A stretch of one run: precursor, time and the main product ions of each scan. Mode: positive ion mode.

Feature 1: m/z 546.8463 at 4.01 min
LARGE, above 10% of base peak:
337.107, 338.110, 233.080
SMALL, below 10%:
133.087, 89.061, 177.113, 339.113, 335.183

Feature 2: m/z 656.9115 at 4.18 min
LARGE, above 10% of base peak:
181.052, 133.086, 89.061, 177.114, 337.107, 338.109, 339.116, 655.359, 343.110, 155.103, 199.060, 235.095
SMALL, below 10%:
339.185, 124.084

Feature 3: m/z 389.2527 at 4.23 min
LARGE, above 10% of base peak:
389.254, 217.082
SMALL, below 10%:
235.094, 155.109, 105.033, 247.086, 387.233, 333.169, 111.081, 163.079, 135.084, 197.013, 233.089, 282.085

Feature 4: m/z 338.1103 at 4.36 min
LARGE, above 10% of base peak:
336.189, 335.185, 338.111, 105.034, 179.004, 197.013, 149.061
SMALL, below 10%:
215.022, 167.071, 267.053, 109.065, 127.116, 160.991, 135.078

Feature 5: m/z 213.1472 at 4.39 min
LARGE, above 10% of base peak:
105.034, 149.061, 106.039
SMALL, below 10%:
95.050, 150.064, 77.040

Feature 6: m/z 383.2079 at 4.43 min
LARGE, above 10% of base peak:
259.134, 241.124, 277.147, 198.104, 260.137, 117.070, 135.045, 175.079, 215.022
SMALL, below 10%:
321.169, 197.014, 303.166, 149.060, 259.097

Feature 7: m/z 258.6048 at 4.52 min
LARGE, above 10% of base peak:
105.034, 215.024, 197.014, 163.076, 179.002
SMALL, below 10%:
106.038, 160.992, 164.080, 216.027, 95.050, 211.029, 233.035, 198.017, 77.041

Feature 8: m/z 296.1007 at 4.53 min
LARGE, above 10% of base peak:
105.034, 215.024, 197.014, 163.077, 149.059, 179.003, 160.993
SMALL, below 10%:
95.050, 150.062, 106.038, 267.055, 135.080, 77.040, 285.066

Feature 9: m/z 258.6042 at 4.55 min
LARGE, above 10% of base peak:
105.034, 215.024, 197.013, 163.076, 179.002, 160.992, 106.037
SMALL, below 10%:
216.027, 95.050, 164.080, 211.029, 233.034, 229.039, 77.040

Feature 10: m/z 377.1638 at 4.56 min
LARGE, above 10% of base peak:
258.103, 215.024, 105.034, 313.097, 197.013, 295.087, 179.002
SMALL, below 10%:
209.071, 259.106, 191.060, 160.992, 163.076, 216.027, 267.113

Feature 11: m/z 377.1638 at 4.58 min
LARGE, above 10% of base peak:
258.103, 215.024, 197.013, 105.034, 313.098, 295.087, 179.003, 209.070, 191.060, 197.084
SMALL, below 10%:
160.993, 216.026, 259.107, 314.101

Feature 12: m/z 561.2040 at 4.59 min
LARGE, above 10% of base peak:
323.082, 341.093, 313.098, 215.024, 295.087, 197.014, 324.086, 179.003
SMALL, below 10%:
255.056, 342.094, 314.104, 261.112, 296.092, 277.077

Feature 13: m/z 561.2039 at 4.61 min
LARGE, above 10% of base peak:
323.082, 341.093, 313.098, 295.087, 215.024, 197.013, 324.086, 342.096
SMALL, below 10%:
314.102, 179.003, 255.055, 296.089, 277.075, 261.112

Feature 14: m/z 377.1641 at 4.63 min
LARGE, above 10% of base peak:
258.103, 215.024, 295.087, 197.013, 313.098, 105.034, 179.003, 197.085, 206.090, 191.060, 277.077, 209.070
SMALL, below 10%:
160.992, 145.071

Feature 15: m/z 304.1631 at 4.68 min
LARGE, above 10% of base peak:
215.024, 287.118, 197.013, 269.107, 105.034, 231.091, 247.088, 179.003, 271.125, 191.061, 229.076, 209.070, 261.100, 243.094

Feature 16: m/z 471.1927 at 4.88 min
LARGE, above 10% of base peak:
261.111, 263.080, 471.192, 245.070, 301.097, 233.080, 319.108, 262.111, 264.084
SMALL, below 10%:
227.060, 227.130, 246.073, 281.091, 259.090

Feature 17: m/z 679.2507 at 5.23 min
LARGE, above 10% of base peak:
365.135, 337.104, 353.099, 366.138, 338.106
SMALL, below 10%:
351.214, 354.104, 349.196, 367.145, 367.113, 385.189, 335.219

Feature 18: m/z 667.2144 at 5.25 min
LARGE, above 10% of base peak:
337.104, 353.099, 609.250, 338.107, 354.102, 549.231
SMALL, below 10%:
335.217, 335.185, 227.139, 610.253, 489.207, 287.164, 429.192, 143.071

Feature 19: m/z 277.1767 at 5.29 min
LARGE, above 10% of base peak:
277.177, 215.020
SMALL, below 10%:
119.086, 81.070, 159.118, 93.069, 105.033, 147.119, 135.116

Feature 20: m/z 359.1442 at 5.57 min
LARGE, above 10% of base peak:
163.074, 105.033, 359.144, 164.077, 149.060
SMALL, below 10%:
215.022, 133.099, 153.093, 245.071, 197.011, 147.048

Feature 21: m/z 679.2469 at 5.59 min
LARGE, above 10% of base peak:
365.135, 337.103, 366.138, 338.107
SMALL, below 10%:
385.190, 367.143

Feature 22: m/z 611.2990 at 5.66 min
LARGE, above 10% of base peak:
611.299, 423.194
SMALL, below 10%:
437.211, 149.059, 337.102, 125.094, 424.195, 211.091, 365.131, 609.317, 227.126, 197.076, 399.070, 417.086

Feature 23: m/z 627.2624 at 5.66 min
LARGE, above 10% of base peak:
624.028, 627.263, 457.168, 439.161, 227.126, 453.174, 625.032, 263.077, 407.055, 213.112, 542.005, 471.187
SMALL, below 10%:
149.059, 623.024

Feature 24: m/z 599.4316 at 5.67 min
LARGE, above 10% of base peak:
365.132, 261.109, 407.055, 409.054, 117.092, 597.361, 596.308, 189.109, 597.267, 597.332, 365.092, 365.063, 337.101
SMALL, below 10%:
366.141

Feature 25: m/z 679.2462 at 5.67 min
LARGE, above 10% of base peak:
365.133, 337.102, 366.138, 338.104
SMALL, below 10%:
149.057, 337.059, 367.142

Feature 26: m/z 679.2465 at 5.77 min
LARGE, above 10% of base peak:
365.134, 337.102, 366.137
SMALL, below 10%:
338.104, 367.200, 677.431, 367.145, 391.082

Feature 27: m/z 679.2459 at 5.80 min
LARGE, above 10% of base peak:
365.133, 337.102, 366.137, 437.193
SMALL, below 10%:
338.103, 367.204, 438.191, 677.436, 365.194, 337.233, 385.184, 367.138

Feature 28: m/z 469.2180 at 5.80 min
LARGE, above 10% of base peak:
259.130, 261.107, 303.159, 149.058, 260.134, 277.144, 233.076, 304.159
SMALL, below 10%:
117.069, 262.108, 241.118, 135.044, 205.121, 215.022

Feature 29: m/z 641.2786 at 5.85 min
LARGE, above 10% of base peak:
641.278, 453.175, 227.125, 263.078, 454.180, 471.185, 415.155, 337.101
SMALL, below 10%:
472.186, 301.092, 228.128, 245.065, 325.194, 639.325

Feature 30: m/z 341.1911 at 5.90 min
LARGE, above 10% of base peak:
105.033, 163.074, 341.190
SMALL, below 10%:
215.021, 106.036, 164.077, 285.127, 197.012, 149.057, 259.168

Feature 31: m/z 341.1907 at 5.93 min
LARGE, above 10% of base peak:
105.033, 163.073, 341.191
SMALL, below 10%:
215.021, 95.086, 164.075, 285.126, 149.059, 107.084, 95.049

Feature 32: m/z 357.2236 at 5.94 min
LARGE, above 10% of base peak:
163.073, 105.033, 121.027, 179.068, 355.276, 83.084
SMALL, below 10%:
133.063, 149.058, 215.022, 161.056, 122.031, 95.085, 197.009, 106.036

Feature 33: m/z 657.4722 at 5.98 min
LARGE, above 10% of base peak:
339.108, 619.221, 338.105, 337.101, 340.111, 469.045, 227.125, 469.239, 620.222, 397.219, 117.090, 189.111, 171.099, 341.186

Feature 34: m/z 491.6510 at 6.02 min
LARGE, above 10% of base peak:
334.094, 149.058, 105.033, 475.102, 335.096, 371.077, 215.021, 389.087
SMALL, below 10%:
285.062, 476.105, 197.010, 150.062, 267.051, 345.061

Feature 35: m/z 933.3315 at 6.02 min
LARGE, above 10% of base peak:
619.219, 620.222, 637.228, 621.221
SMALL, below 10%:
469.043, 638.231

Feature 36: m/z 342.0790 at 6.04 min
LARGE, above 10% of base peak:
105.033, 149.058, 283.023, 238.998, 212.983, 150.982, 163.073
SMALL, below 10%:
195.009, 106.036, 168.993, 265.011, 150.061, 230.993, 95.049

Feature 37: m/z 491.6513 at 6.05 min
LARGE, above 10% of base peak:
334.093, 149.058, 105.033, 475.102, 371.077, 335.096, 215.020
SMALL, below 10%:
389.087, 285.062, 476.105, 197.010, 150.062, 267.051, 345.061

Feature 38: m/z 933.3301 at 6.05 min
LARGE, above 10% of base peak:
619.219, 620.222, 637.229, 621.221
SMALL, below 10%:
469.043, 638.232

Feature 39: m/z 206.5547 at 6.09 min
LARGE, above 10% of base peak:
105.033, 197.009, 178.999, 160.990, 95.049, 77.039, 150.981
SMALL, below 10%:
106.041, 185.050, 199.041, 168.991, 56.967, 105.069, 117.003

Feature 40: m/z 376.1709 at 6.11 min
LARGE, above 10% of base peak:
149.058, 105.032, 150.061

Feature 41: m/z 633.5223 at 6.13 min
LARGE, above 10% of base peak:
149.058, 337.101, 281.244, 299.253, 150.062, 263.233
SMALL, below 10%:
317.130, 279.226, 338.106, 227.126, 155.104, 334.090, 631.408, 245.223

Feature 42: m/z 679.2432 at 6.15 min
LARGE, above 10% of base peak:
365.132, 337.100, 366.135
SMALL, below 10%:
338.105, 677.435

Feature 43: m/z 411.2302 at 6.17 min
LARGE, above 10% of base peak:
411.232, 149.058, 133.064, 105.033
SMALL, below 10%:
215.020, 267.056, 211.090, 178.997, 263.081, 145.099

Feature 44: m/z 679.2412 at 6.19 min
LARGE, above 10% of base peak:
365.131, 337.101, 366.135
SMALL, below 10%:
338.104, 387.071, 405.080, 677.431

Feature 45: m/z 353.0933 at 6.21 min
LARGE, above 10% of base peak:
233.076, 234.079, 105.033
SMALL, below 10%:
351.208, 296.253, 149.057, 128.142, 261.217, 121.025, 107.083, 247.077, 121.099, 95.085, 291.229

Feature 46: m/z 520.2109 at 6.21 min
LARGE, above 10% of base peak:
149.058, 184.071, 105.032, 150.061
SMALL, below 10%:
193.083, 337.123

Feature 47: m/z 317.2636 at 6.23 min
LARGE, above 10% of base peak:
149.058, 105.032, 150.061
SMALL, below 10%:
95.085, 109.101

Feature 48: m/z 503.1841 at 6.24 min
LARGE, above 10% of base peak:
149.058, 105.034, 501.333, 282.079, 150.061
SMALL, below 10%:
163.074, 373.220, 355.209, 261.107, 285.057, 99.042, 267.048, 121.029, 149.023

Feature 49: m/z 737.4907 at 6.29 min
LARGE, above 10% of base peak:
737.492
SMALL, below 10%:
734.314, 674.288, 735.423, 735.320, 735.471, 337.101, 184.071, 421.233, 366.131, 734.470, 675.288, 365.136, 549.283

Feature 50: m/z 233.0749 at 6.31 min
LARGE, above 10% of base peak:
101.022, 73.028, 146.994, 197.009
SMALL, below 10%:
193.000, 128.986, 215.019, 110.972, 174.987, 102.027, 131.038, 179.001, 105.032, 165.004

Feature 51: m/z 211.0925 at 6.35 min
LARGE, above 10% of base peak:
105.032, 149.058, 95.049
SMALL, below 10%:
106.035, 77.039

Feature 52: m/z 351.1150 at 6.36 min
LARGE, above 10% of base peak:
351.116
SMALL, below 10%:
105.031, 149.055, 215.021, 329.197, 349.173, 151.112, 133.100

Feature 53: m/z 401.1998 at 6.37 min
LARGE, above 10% of base peak:
401.200, 345.139, 149.058, 105.033, 399.302, 215.020
SMALL, below 10%:
163.073, 289.076, 346.139, 271.068, 285.059, 197.007, 147.041, 311.184

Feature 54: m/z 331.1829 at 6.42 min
LARGE, above 10% of base peak:
149.057, 105.032, 150.060
SMALL, below 10%:
163.072, 119.047, 331.180

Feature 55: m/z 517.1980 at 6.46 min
LARGE, above 10% of base peak:
149.057, 105.032, 150.061
SMALL, below 10%:
193.083, 113.058

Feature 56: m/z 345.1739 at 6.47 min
LARGE, above 10% of base peak:
345.175, 105.032, 163.072, 289.111, 233.050
SMALL, below 10%:
215.042, 164.076, 290.117, 106.035, 149.054, 158.983, 234.059

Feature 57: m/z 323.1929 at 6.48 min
LARGE, above 10% of base peak:
136.998, 155.008, 109.003
SMALL, below 10%:
211.070

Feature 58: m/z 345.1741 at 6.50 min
LARGE, above 10% of base peak:
105.032, 163.072, 345.174, 289.114, 164.077
SMALL, below 10%:
215.021, 215.039, 233.049, 106.034, 95.044, 290.118

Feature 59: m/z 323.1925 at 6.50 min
LARGE, above 10% of base peak:
136.997, 155.008, 109.003
SMALL, below 10%:
211.068

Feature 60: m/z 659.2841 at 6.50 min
LARGE, above 10% of base peak:
345.175, 337.099, 346.178
SMALL, below 10%:
289.110, 347.152, 338.102

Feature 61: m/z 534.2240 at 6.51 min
LARGE, above 10% of base peak:
149.057, 531.349, 105.034, 532.365
SMALL, below 10%:
150.058, 113.058, 285.058, 193.082, 371.072, 215.024, 415.225, 163.071, 145.100, 179.001

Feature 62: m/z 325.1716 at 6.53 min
LARGE, above 10% of base peak:
156.987, 138.977, 98.983, 136.999, 110.983
SMALL, below 10%:
197.009, 213.048, 215.020, 149.056, 223.072, 251.065, 109.003, 155.007

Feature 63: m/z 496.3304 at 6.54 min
LARGE, above 10% of base peak:
184.070, 261.106, 104.105, 496.332
SMALL, below 10%:
149.056, 285.061, 185.073, 124.998, 105.032, 313.270, 493.307, 267.052, 478.322, 163.072

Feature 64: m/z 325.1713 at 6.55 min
LARGE, above 10% of base peak:
156.987, 138.977, 98.982, 110.983, 215.019, 136.998, 213.051
SMALL, below 10%:
197.010, 105.031, 178.997, 155.008, 107.084, 95.083

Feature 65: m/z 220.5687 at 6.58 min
LARGE, above 10% of base peak:
215.019, 105.032, 197.008, 178.998, 150.981, 77.038, 95.048
SMALL, below 10%:
168.993, 160.987, 216.024, 106.036, 165.990, 132.971, 116.996

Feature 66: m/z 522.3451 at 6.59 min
LARGE, above 10% of base peak:
184.070, 105.032, 163.072
SMALL, below 10%:
348.105, 185.073, 475.097, 503.129, 149.057, 493.107, 124.997, 362.122

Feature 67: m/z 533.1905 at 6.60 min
LARGE, above 10% of base peak:
105.031, 503.127, 362.121, 163.072, 504.131, 215.018, 521.138, 399.103, 363.123
SMALL, below 10%:
164.076, 106.034, 197.008, 505.134, 359.073

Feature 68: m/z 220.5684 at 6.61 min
LARGE, above 10% of base peak:
215.018, 105.032, 197.009, 178.999, 150.981, 160.988, 77.038, 95.048
SMALL, below 10%:
106.034, 168.992, 216.021, 56.965, 198.012, 96.051

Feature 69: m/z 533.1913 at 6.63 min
LARGE, above 10% of base peak:
105.031, 503.128, 362.121, 163.073, 504.132, 215.020, 521.138, 164.075
SMALL, below 10%:
399.104, 197.009, 106.035, 363.126, 359.073, 531.352

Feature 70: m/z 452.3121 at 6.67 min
LARGE, above 10% of base peak:
155.067, 163.130, 145.120, 89.058, 317.189, 157.082, 217.103, 173.078, 255.155, 111.042
SMALL, below 10%:
156.071, 107.068, 101.094, 261.130

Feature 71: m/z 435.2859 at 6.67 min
LARGE, above 10% of base peak:
155.067, 157.084, 163.130, 89.058, 111.041, 145.119, 173.078, 217.103
SMALL, below 10%:
156.070, 261.130, 107.068, 101.093, 105.030, 317.190

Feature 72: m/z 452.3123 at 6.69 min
LARGE, above 10% of base peak:
155.067, 163.130, 145.120, 317.190, 295.068, 157.083, 89.059, 217.103, 111.042, 173.078, 255.154, 105.031
SMALL, below 10%:
107.069, 149.057

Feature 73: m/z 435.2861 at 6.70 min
LARGE, above 10% of base peak:
155.067, 111.041, 145.119, 89.057, 157.083, 317.190, 156.070, 163.130, 149.058
SMALL, below 10%:
107.069, 105.031, 173.076, 255.155, 217.103

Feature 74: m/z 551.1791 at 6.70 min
LARGE, above 10% of base peak:
149.057, 105.031, 150.060
SMALL, below 10%:
193.082

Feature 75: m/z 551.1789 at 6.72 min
LARGE, above 10% of base peak:
149.057, 105.031
SMALL, below 10%:
150.060, 193.081

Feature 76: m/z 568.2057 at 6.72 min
LARGE, above 10% of base peak:
149.057, 105.032
SMALL, below 10%:
150.061, 193.082, 227.170, 381.084, 233.074

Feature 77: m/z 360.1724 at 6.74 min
LARGE, above 10% of base peak:
163.072, 105.031, 215.018
SMALL, below 10%:
164.076, 106.035, 197.008, 178.998

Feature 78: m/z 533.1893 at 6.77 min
LARGE, above 10% of base peak:
163.072, 105.031, 503.126, 362.120, 399.103, 521.136, 301.103, 504.130, 215.018, 381.093, 400.106, 164.075
SMALL, below 10%:
197.008, 522.140

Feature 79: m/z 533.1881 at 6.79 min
LARGE, above 10% of base peak:
163.072, 105.031, 503.126, 362.119, 399.102, 301.102, 521.135, 504.129, 215.017, 381.093, 400.105, 164.075, 197.007
SMALL, below 10%:
363.122

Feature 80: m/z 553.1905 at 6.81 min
LARGE, above 10% of base peak:
553.191, 333.087, 431.158
SMALL, below 10%:
106.048, 149.056, 163.072, 334.091, 432.160, 105.030, 388.293, 164.075, 233.071, 362.119, 361.114

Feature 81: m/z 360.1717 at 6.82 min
LARGE, above 10% of base peak:
163.071, 105.031, 215.017
SMALL, below 10%:
164.074, 197.007, 106.034, 178.998

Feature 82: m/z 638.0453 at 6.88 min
LARGE, above 10% of base peak:
133.083, 337.195, 89.058, 177.108, 247.200, 291.224, 451.218, 355.207, 407.193, 166.086, 144.073, 121.062, 495.244, 338.200

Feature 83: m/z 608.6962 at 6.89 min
LARGE, above 10% of base peak:
133.083, 89.058, 247.200, 177.109, 451.217, 144.074, 605.407, 121.062, 407.193, 291.226, 495.244, 166.087, 606.412, 165.088

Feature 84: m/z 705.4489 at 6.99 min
LARGE, above 10% of base peak:
705.440, 133.089, 702.431, 702.934
SMALL, below 10%:
247.211, 89.062, 177.117, 291.239, 703.435, 121.068, 144.080, 451.241, 166.095, 407.213

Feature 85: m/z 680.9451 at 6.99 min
LARGE, above 10% of base peak:
133.089, 247.212, 291.239, 177.117, 89.062, 121.067, 144.081, 365.145, 166.094, 451.241, 407.213, 165.095, 147.084, 124.084

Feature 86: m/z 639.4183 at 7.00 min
LARGE, above 10% of base peak:
636.390, 133.089, 636.892, 247.212, 89.062, 177.116, 121.068, 637.394, 291.239, 451.241, 165.095, 144.081, 124.084, 147.084

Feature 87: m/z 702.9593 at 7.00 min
LARGE, above 10% of base peak:
133.089, 247.211, 89.062, 291.239, 177.116, 121.068, 144.081, 166.095, 451.241, 165.095, 407.213, 147.084, 495.270, 221.143

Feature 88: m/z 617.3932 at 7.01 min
LARGE, above 10% of base peak:
614.375, 614.877, 133.089, 247.211, 89.062, 540.018, 615.379, 177.116, 121.068, 291.239, 451.241, 144.081, 165.095, 407.213

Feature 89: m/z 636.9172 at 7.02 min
LARGE, above 10% of base peak:
133.089, 247.211, 89.062, 177.116, 291.239, 121.068, 451.240, 144.081, 165.095, 407.215, 166.094, 147.084, 495.268, 221.143

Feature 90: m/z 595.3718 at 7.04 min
LARGE, above 10% of base peak:
595.370, 592.360, 592.864
SMALL, below 10%:
133.089, 247.211, 89.062, 593.364, 121.067, 177.116, 291.237, 451.240, 144.080, 407.212, 165.094

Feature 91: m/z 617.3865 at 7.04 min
LARGE, above 10% of base peak:
617.383, 614.375, 540.017, 614.876
SMALL, below 10%:
133.088, 319.230, 247.210, 615.377, 89.062, 177.116, 121.067, 477.998, 558.027, 291.237

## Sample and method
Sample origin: Homo sapiens
Instrument: maXis
Preparation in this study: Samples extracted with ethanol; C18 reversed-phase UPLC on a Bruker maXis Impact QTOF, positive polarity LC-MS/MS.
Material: oral cavity swab
Method: C18 RP-UPLC maXis Impact positive mode
Clinical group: healthy late preterm infant
